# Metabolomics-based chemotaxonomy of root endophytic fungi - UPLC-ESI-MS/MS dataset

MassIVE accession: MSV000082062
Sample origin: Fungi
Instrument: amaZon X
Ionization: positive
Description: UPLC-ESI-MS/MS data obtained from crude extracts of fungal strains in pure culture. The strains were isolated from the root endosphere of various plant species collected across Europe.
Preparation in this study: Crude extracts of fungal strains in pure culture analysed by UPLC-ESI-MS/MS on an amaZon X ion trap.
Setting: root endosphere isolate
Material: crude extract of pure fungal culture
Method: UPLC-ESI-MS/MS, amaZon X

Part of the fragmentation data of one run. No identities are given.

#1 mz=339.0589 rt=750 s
<peaks>
#1 (121.1398, 609)
#2 (149.1718, 310)
#3 (170.9586, 637)
#4 (184.9669, 435)
#5 (188.9819, 402)
#6 (190.9684, 302)
#7 (199.0048, 431)
#8 (205.1057, 220)
#9 (210.9998, 231)
#10 (212.9999, 303)
#11 (224.9645, 660)
#12 (226.9731, 512)
#13 (238.9673, 999)
#14 (240.9483, 432)
#15 (247.1806, 991)
#16 (253.0382, 404)
#17 (265.2101, 619)
#18 (333.0546, 311)
</peaks>

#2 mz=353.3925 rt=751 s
<peaks>
#1 (116.1045, 413)
#2 (135.0264, 749)
#3 (151.1681, 228)
#4 (160.2095, 830)
#5 (171.0844, 449)
#6 (172.0180, 703)
#7 (192.8429, 218)
#8 (233.0532, 358)
#9 (261.1157, 381)
#10 (265.2405, 359)
#11 (279.2092, 261)
#12 (291.3655, 266)
#13 (292.2404, 281)
#14 (315.2404, 245)
#15 (317.1781, 262)
#16 (334.1994, 999)
#17 (335.0870, 227)
#18 (336.0843, 541)
</peaks>

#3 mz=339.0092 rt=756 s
<peaks>
#1 (135.1393, 149)
#2 (170.9976, 238)
#3 (184.9368, 263)
#4 (188.9644, 269)
#5 (190.9544, 144)
#6 (198.9893, 189)
#7 (202.9428, 203)
#8 (213.0002, 151)
#9 (224.9707, 670)
#10 (226.0094, 141)
#11 (227.0190, 240)
#12 (239.0153, 999)
#13 (241.0054, 306)
#14 (247.2699, 273)
#15 (253.0326, 272)
#16 (265.2160, 471)
#17 (267.0251, 178)
#18 (333.0787, 273)
</peaks>

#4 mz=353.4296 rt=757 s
<peaks>
#1 (137.1457, 143)
#2 (191.2105, 112)
#3 (229.0627, 279)
#4 (240.1043, 147)
#5 (241.9282, 143)
#6 (243.9351, 211)
#7 (245.2407, 148)
#8 (274.1466, 189)
#9 (279.2295, 189)
#10 (296.2099, 118)
#11 (303.2404, 216)
#12 (306.2225, 181)
#13 (309.2054, 203)
#14 (317.0555, 151)
#15 (320.0220, 196)
#16 (334.1407, 999)
#17 (335.1790, 498)
#18 (336.3190, 197)
</peaks>

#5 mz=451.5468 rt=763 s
<peaks>
#1 (149.0371, 177)
#2 (151.0757, 221)
#3 (195.0154, 155)
#4 (275.3033, 174)
#5 (281.0804, 203)
#6 (323.1547, 213)
#7 (325.1555, 370)
#8 (338.1370, 147)
#9 (393.1470, 259)
#10 (405.2302, 199)
#11 (406.1874, 159)
#12 (413.2401, 197)
#13 (414.0967, 189)
#14 (421.3680, 141)
#15 (428.9442, 154)
#16 (433.3455, 256)
#17 (434.1792, 222)
#18 (435.3230, 999)
</peaks>

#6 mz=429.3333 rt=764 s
<peaks>
#1 (257.1752, 90)
#2 (267.1181, 56)
#3 (269.1020, 88)
#4 (283.2070, 121)
#5 (285.1326, 125)
#6 (287.1561, 115)
#7 (295.1868, 75)
#8 (311.1889, 55)
#9 (365.2508, 93)
#10 (366.2657, 49)
#11 (375.2867, 51)
#12 (383.2897, 499)
#13 (384.2704, 74)
#14 (393.2841, 551)
#15 (394.3111, 175)
#16 (409.2326, 56)
#17 (411.2589, 999)
#18 (412.2568, 288)
</peaks>

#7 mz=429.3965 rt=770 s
<peaks>
#1 (231.1253, 45)
#2 (243.1390, 48)
#3 (259.2033, 67)
#4 (269.0711, 43)
#5 (283.2067, 60)
#6 (287.1453, 67)
#7 (301.0699, 59)
#8 (309.2492, 148)
#9 (311.3323, 314)
#10 (315.1781, 103)
#11 (365.2609, 114)
#12 (383.3015, 308)
#13 (393.2884, 407)
#14 (394.2939, 139)
#15 (409.2656, 122)
#16 (410.3168, 140)
#17 (411.2850, 999)
#18 (412.2450, 240)
</peaks>

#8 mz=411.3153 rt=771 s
<peaks>
#1 (209.1153, 234)
#2 (211.1495, 223)
#3 (227.1405, 144)
#4 (245.1124, 143)
#5 (249.0806, 212)
#6 (266.1799, 141)
#7 (267.1493, 453)
#8 (269.1273, 345)
#9 (283.1474, 181)
#10 (284.1201, 999)
#11 (285.1589, 794)
#12 (365.2328, 192)
#13 (381.2481, 181)
#14 (383.2926, 164)
#15 (391.2743, 510)
#16 (392.2550, 230)
#17 (393.2725, 943)
#18 (394.2637, 225)
</peaks>

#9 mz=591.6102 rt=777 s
<peaks>
#1 (259.1733, 37)
#2 (279.2331, 46)
#3 (298.2819, 41)
#4 (334.1302, 39)
#5 (393.2500, 43)
#6 (411.3684, 999)
#7 (412.3929, 258)
#8 (429.3558, 253)
#9 (430.3507, 68)
#10 (494.3042, 38)
#11 (505.2181, 86)
#12 (553.4125, 68)
#13 (554.2651, 92)
#14 (558.2845, 45)
#15 (572.4189, 58)
#16 (573.3889, 80)
#17 (574.3550, 59)
#18 (575.3418, 42)
</peaks>

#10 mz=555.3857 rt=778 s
<peaks>
#1 (255.1104, 491)
#2 (296.2925, 312)
#3 (297.2863, 607)
#4 (371.0769, 374)
#5 (495.0981, 999)
#6 (496.1265, 480)
#7 (497.1128, 752)
#8 (511.2736, 342)
#9 (513.0913, 313)
#10 (533.2106, 445)
#11 (533.5464, 408)
#12 (534.0371, 604)
#13 (534.7394, 370)
#14 (535.4567, 612)
#15 (536.0237, 307)
#16 (536.4558, 492)
#17 (537.2760, 353)
#18 (538.2888, 431)
</peaks>

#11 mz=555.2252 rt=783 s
<peaks>
#1 (255.1093, 669)
#2 (296.3031, 524)
#3 (297.2505, 890)
#4 (298.2894, 424)
#5 (479.3260, 555)
#6 (480.3148, 320)
#7 (492.3284, 310)
#8 (495.0318, 385)
#9 (495.2534, 313)
#10 (496.0694, 301)
#11 (497.0879, 633)
#12 (533.1140, 315)
#13 (535.1226, 285)
#14 (535.5118, 586)
#15 (535.8124, 317)
#16 (536.5150, 999)
#17 (537.1055, 562)
#18 (537.4324, 561)
</peaks>

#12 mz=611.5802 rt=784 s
<peaks>
#1 (283.1965, 269)
#2 (299.1805, 999)
#3 (300.1646, 165)
#4 (317.2426, 807)
#5 (335.1682, 886)
#6 (336.2259, 87)
#7 (354.9825, 104)
#8 (439.3206, 143)
#9 (464.3769, 97)
#10 (498.2206, 81)
#11 (521.3416, 94)
#12 (564.9434, 127)
#13 (575.3553, 127)
#14 (592.3428, 279)
#15 (593.2722, 184)
#16 (594.3800, 158)
#17 (595.3335, 627)
#18 (595.4744, 123)
</peaks>

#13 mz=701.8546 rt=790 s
<peaks>
#1 (375.1694, 68)
#2 (419.1745, 999)
#3 (420.1414, 153)
#4 (445.2049, 52)
#5 (491.1447, 39)
#6 (505.2310, 39)
#7 (613.3764, 84)
#8 (629.2962, 65)
#9 (629.4940, 46)
#10 (643.3145, 38)
#11 (655.3309, 72)
#12 (656.4574, 58)
#13 (661.1885, 38)
#14 (665.1862, 43)
#15 (666.3057, 52)
#16 (682.2512, 43)
#17 (684.1653, 60)
#18 (685.4780, 40)
</peaks>

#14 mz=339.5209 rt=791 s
<peaks>
#1 (123.1391, 120)
#2 (135.0467, 82)
#3 (155.0767, 107)
#4 (163.1899, 136)
#5 (169.0186, 79)
#6 (171.0884, 155)
#7 (185.0648, 200)
#8 (199.0961, 122)
#9 (213.1221, 127)
#10 (223.1329, 103)
#11 (227.0221, 87)
#12 (241.1930, 82)
#13 (255.2372, 224)
#14 (269.0060, 85)
#15 (303.2955, 509)
#16 (304.3137, 75)
#17 (321.2598, 999)
#18 (322.1917, 145)
</peaks>

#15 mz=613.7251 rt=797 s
<peaks>
#1 (317.1604, 117)
#2 (318.2132, 24)
#3 (331.1102, 15)
#4 (335.1898, 999)
#5 (336.1645, 179)
#6 (337.2163, 31)
#7 (595.3586, 18)
#8 (596.5729, 12)
</peaks>

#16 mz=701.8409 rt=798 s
<peaks>
#1 (375.2928, 381)
#2 (419.1685, 999)
#3 (420.2849, 213)
#4 (546.2775, 205)
#5 (575.3472, 210)
#6 (613.4499, 334)
#7 (615.3243, 321)
#8 (616.4208, 214)
#9 (631.3873, 294)
#10 (654.3918, 192)
#11 (664.3536, 258)
#12 (665.3798, 799)
#13 (666.4060, 441)
#14 (667.3989, 255)
#15 (683.3801, 403)
#16 (684.4517, 365)
#17 (684.7218, 213)
#18 (685.3640, 230)
</peaks>

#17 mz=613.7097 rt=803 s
<peaks>
#1 (299.1906, 639)
#2 (300.2055, 79)
#3 (301.1724, 329)
#4 (302.2089, 39)
#5 (305.2094, 18)
#6 (315.1630, 26)
#7 (317.1648, 126)
#8 (318.2233, 36)
#9 (319.2101, 26)
#10 (331.0954, 34)
#11 (335.1935, 999)
#12 (336.1738, 140)
#13 (337.2245, 304)
#14 (338.1756, 66)
#15 (578.4521, 27)
#16 (594.4412, 23)
#17 (595.2540, 21)
#18 (596.3578, 24)
</peaks>

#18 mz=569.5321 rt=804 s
<peaks>
#1 (287.0997, 999)
#2 (371.0815, 269)
#3 (388.2596, 302)
#4 (398.2213, 252)
#5 (439.3057, 167)
#6 (455.2014, 147)
#7 (509.1336, 211)
#8 (511.2239, 210)
#9 (523.5558, 138)
#10 (525.3270, 160)
#11 (535.2454, 165)
#12 (549.4137, 237)
#13 (550.4886, 261)
#14 (550.8110, 179)
#15 (551.3112, 497)
#16 (552.3072, 165)
#17 (552.4814, 258)
#18 (553.2970, 290)
</peaks>

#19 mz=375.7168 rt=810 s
<peaks>
#1 (157.1016, 89)
#2 (195.0826, 49)
#3 (207.0948, 48)
#4 (209.1538, 166)
#5 (211.1096, 109)
#6 (223.1404, 254)
#7 (234.1634, 45)
#8 (235.0892, 105)
#9 (249.1359, 999)
#10 (250.1093, 342)
#11 (251.1439, 992)
#12 (252.1490, 131)
#13 (263.1677, 101)
#14 (264.1519, 45)
#15 (277.2236, 160)
#16 (278.1478, 44)
#17 (291.2081, 109)
#18 (305.2518, 64)
</peaks>

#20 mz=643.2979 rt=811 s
<peaks>
#1 (313.2015, 350)
#2 (381.2357, 394)
#3 (462.7564, 268)
#4 (479.3608, 264)
#5 (481.2968, 312)
#6 (496.4150, 267)
#7 (556.2504, 448)
#8 (599.2384, 999)
#9 (605.4609, 330)
#10 (607.4167, 378)
#11 (609.3431, 644)
#12 (617.6620, 265)
#13 (623.4325, 576)
#14 (624.2554, 365)
#15 (624.4824, 358)
#16 (625.2335, 515)
#17 (632.8231, 262)
#18 (641.3250, 726)
</peaks>

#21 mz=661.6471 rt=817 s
<peaks>
#1 (195.0874, 657)
#2 (329.9599, 421)
#3 (344.3029, 495)
#4 (349.0847, 731)
#5 (355.2094, 451)
#6 (383.1515, 601)
#7 (452.2720, 409)
#8 (479.2405, 393)
#9 (480.9594, 788)
#10 (482.9273, 999)
#11 (499.3662, 702)
#12 (500.1156, 400)
#13 (521.2406, 431)
#14 (524.0065, 376)
#15 (596.1782, 528)
#16 (617.3643, 923)
#17 (624.2410, 670)
#18 (643.4261, 510)
</peaks>

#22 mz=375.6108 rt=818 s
<peaks>
#1 (157.1118, 72)
#2 (195.0971, 84)
#3 (197.1663, 59)
#4 (209.0856, 144)
#5 (210.1063, 64)
#6 (211.0694, 86)
#7 (223.0507, 358)
#8 (235.0790, 83)
#9 (249.1240, 999)
#10 (250.1364, 367)
#11 (251.1514, 666)
#12 (252.1753, 233)
#13 (263.0433, 93)
#14 (263.2332, 84)
#15 (277.1008, 70)
#16 (291.1912, 126)
#17 (305.1895, 104)
#18 (346.2613, 59)
</peaks>

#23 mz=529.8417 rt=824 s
<peaks>
#1 (229.0851, 667)
#2 (259.0466, 763)
#3 (271.2786, 578)
#4 (349.1156, 402)
#5 (375.3973, 412)
#6 (424.3344, 326)
#7 (447.3161, 999)
#8 (458.3496, 580)
#9 (469.2723, 467)
#10 (477.3971, 336)
#11 (478.5844, 328)
#12 (481.6782, 481)
#13 (485.3832, 481)
#14 (492.2270, 344)
#15 (497.1472, 483)
#16 (510.1163, 453)
#17 (511.3120, 545)
#18 (513.3928, 740)
</peaks>

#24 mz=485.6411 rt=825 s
<peaks>
#1 (149.0988, 120)
#2 (161.0219, 235)
#3 (255.0788, 999)
#4 (256.1469, 148)
#5 (270.2403, 94)
#6 (335.1877, 128)
#7 (342.9156, 145)
#8 (355.1782, 121)
#9 (382.2089, 99)
#10 (438.1964, 98)
#11 (441.2235, 117)
#12 (445.1782, 111)
#13 (466.3206, 489)
#14 (467.4492, 124)
#15 (468.2369, 235)
#16 (481.3559, 671)
#17 (482.4894, 305)
#18 (483.2664, 103)
</peaks>

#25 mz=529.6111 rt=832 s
<peaks>
#1 (270.3347, 631)
#2 (271.2172, 772)
#3 (272.1210, 716)
#4 (272.2988, 430)
#5 (296.1018, 474)
#6 (315.0104, 357)
#7 (349.1408, 356)
#8 (390.0281, 357)
#9 (417.1886, 414)
#10 (482.3189, 453)
#11 (483.3267, 803)
#12 (485.2307, 588)
#13 (487.2582, 395)
#14 (510.2396, 999)
#15 (510.5318, 596)
#16 (511.4099, 989)
#17 (512.3894, 520)
#18 (513.3656, 367)
</peaks>

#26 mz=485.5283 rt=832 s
<peaks>
#1 (212.2514, 228)
#2 (228.1451, 588)
#3 (247.1692, 294)
#4 (255.1272, 839)
#5 (256.1918, 298)
#6 (274.0905, 279)
#7 (283.0298, 332)
#8 (341.0634, 292)
#9 (342.0626, 240)
#10 (358.2263, 239)
#11 (420.2525, 245)
#12 (429.1324, 223)
#13 (436.2976, 248)
#14 (438.0367, 302)
#15 (439.0732, 251)
#16 (451.3407, 352)
#17 (466.3720, 999)
#18 (467.4016, 314)
</peaks>

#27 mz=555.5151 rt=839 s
<peaks>
#1 (296.1692, 500)
#2 (297.2343, 999)
#3 (298.2767, 778)
#4 (300.1397, 370)
#5 (309.9907, 219)
#6 (359.2307, 276)
#7 (371.1582, 176)
#8 (385.3886, 181)
#9 (386.3029, 165)
#10 (457.2453, 340)
#11 (465.1906, 159)
#12 (511.2831, 374)
#13 (515.2407, 278)
#14 (536.2991, 461)
#15 (537.3018, 613)
#16 (538.2943, 568)
#17 (538.6257, 180)
#18 (539.4811, 228)
</peaks>

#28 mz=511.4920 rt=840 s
<peaks>
#1 (253.0420, 215)
#2 (255.1015, 999)
#3 (256.1542, 261)
#4 (283.0500, 141)
#5 (327.2197, 215)
#6 (359.2999, 135)
#7 (367.1983, 179)
#8 (449.2719, 190)
#9 (463.1281, 171)
#10 (465.3556, 139)
#11 (467.2494, 254)
#12 (477.3527, 319)
#13 (491.3385, 458)
#14 (493.3246, 393)
#15 (494.3370, 267)
#16 (494.7243, 128)
#17 (507.2650, 408)
#18 (509.2148, 163)
</peaks>

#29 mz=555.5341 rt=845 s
<peaks>
#1 (263.2103, 169)
#2 (281.0164, 186)
#3 (296.2584, 523)
#4 (297.2919, 999)
#5 (298.2663, 405)
#6 (301.2321, 226)
#7 (303.1878, 161)
#8 (327.1240, 292)
#9 (332.2317, 143)
#10 (395.0332, 182)
#11 (443.2097, 148)
#12 (478.3922, 136)
#13 (507.8068, 147)
#14 (511.2068, 409)
#15 (535.4539, 197)
#16 (536.4434, 337)
#17 (537.3244, 202)
#18 (538.4576, 492)
</peaks>

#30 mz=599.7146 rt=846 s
<peaks>
#1 (282.2021, 195)
#2 (298.2151, 227)
#3 (305.9595, 177)
#4 (308.1516, 231)
#5 (442.3291, 304)
#6 (536.2854, 229)
#7 (537.2195, 203)
#8 (538.3796, 194)
#9 (552.2133, 188)
#10 (554.2976, 178)
#11 (555.2075, 669)
#12 (556.3179, 218)
#13 (563.3286, 334)
#14 (580.4305, 543)
#15 (581.1491, 200)
#16 (581.4052, 427)
#17 (582.4387, 999)
#18 (583.3871, 479)
</peaks>
